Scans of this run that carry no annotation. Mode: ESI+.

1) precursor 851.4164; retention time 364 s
strong (>30%): 120.071 133.077 165.798 184.066 313.278 374.365 396.344 420.818 437.192 438.195 438.319 496.361 497.326 524.273 566.315 589.037 809.026 810.017

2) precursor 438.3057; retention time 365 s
strong (>30%): 266.280
medium (5-30%): 65.004 155.004 160.115 220.857 224.235 247.950 253.032 255.752 265.094 266.830 267.282 281.074 284.289 285.297 340.657 416.236 423.222

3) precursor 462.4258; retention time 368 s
strong (>30%): 290.279 292.295 294.311 308.288 312.322 356.349 400.373 417.238
medium (5-30%): 138.970 149.056 155.000 176.988 186.073 213.086 293.299 309.297 310.308 378.200

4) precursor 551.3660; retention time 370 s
strong (>30%): 104.110 151.111 177.101 184.068 195.073 213.948 217.116 233.150 246.986 267.165 358.138 364.111 367.277 386.475 419.449 476.221 496.758 509.075

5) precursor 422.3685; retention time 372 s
strong (>30%): 102.916 124.996 146.108 158.032 182.993 195.986 205.764 212.192 243.106 252.122 258.105 265.124 321.138 337.210 357.351 358.349 419.279 420.660

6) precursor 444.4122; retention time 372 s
strong (>30%): 338.338 339.346 382.364
medium (5-30%): 132.094 155.005 162.120 211.107 231.046 267.103 296.131 369.182 383.366 394.400 401.106 404.120 422.813 428.428 437.872

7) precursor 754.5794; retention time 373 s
strong (>30%): 399.215
medium (5-30%): 104.104 145.930 146.975 159.003 313.177 314.177 356.343 378.331 379.337 400.216 401.212 419.168 445.260 459.243 497.337 510.935 583.387

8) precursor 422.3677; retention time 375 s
strong (>30%): 111.106 120.976 125.056 147.030 155.013 167.036 184.067 205.043 241.965 283.257 293.144 295.180 329.188 410.282 419.270 420.190 420.275 420.366

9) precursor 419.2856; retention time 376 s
strong (>30%): 145.092 149.015 155.057 159.823 162.962 163.883 173.028 194.188 201.105 205.066 293.937 297.237 315.070 331.212 335.214 335.786 356.344 361.133

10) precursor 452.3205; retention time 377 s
strong (>30%): 280.297
medium (5-30%): 64.898 121.059 124.993 153.045 154.946 155.000 160.883 221.076 259.119 281.300 313.183 319.190 330.065 367.145 423.160 427.287 449.320

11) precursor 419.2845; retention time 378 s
strong (>30%): 142.058 154.937 160.952 199.101 202.113 253.064 257.266 271.026 284.288 293.144 298.278 311.148 323.137 332.220 333.171 337.243 379.173 417.142

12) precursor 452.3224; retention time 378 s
strong (>30%): 280.295
medium (5-30%): 112.071 118.916 132.951 155.003 201.020 208.057 220.048 229.015 237.217 271.092 281.296 297.334 298.305 365.156 371.230 431.836 449.970

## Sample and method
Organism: Homo sapiens
Acquired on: maXis
Preparation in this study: Sputum extracted sequentially with ethyl acetate then methanol, dried, redissolved in methanol; Bruker maXis qTOF, water/acetonitrile gradient with 0.1% formic acid, positive mode data-dependent MS/MS.
Extract: ethyl acetate then methanol
Clinical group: cystic fibrosis
Material: sputum
Dataset: Old Sputum Longitudinal
Tags: CF sputum
MassIVE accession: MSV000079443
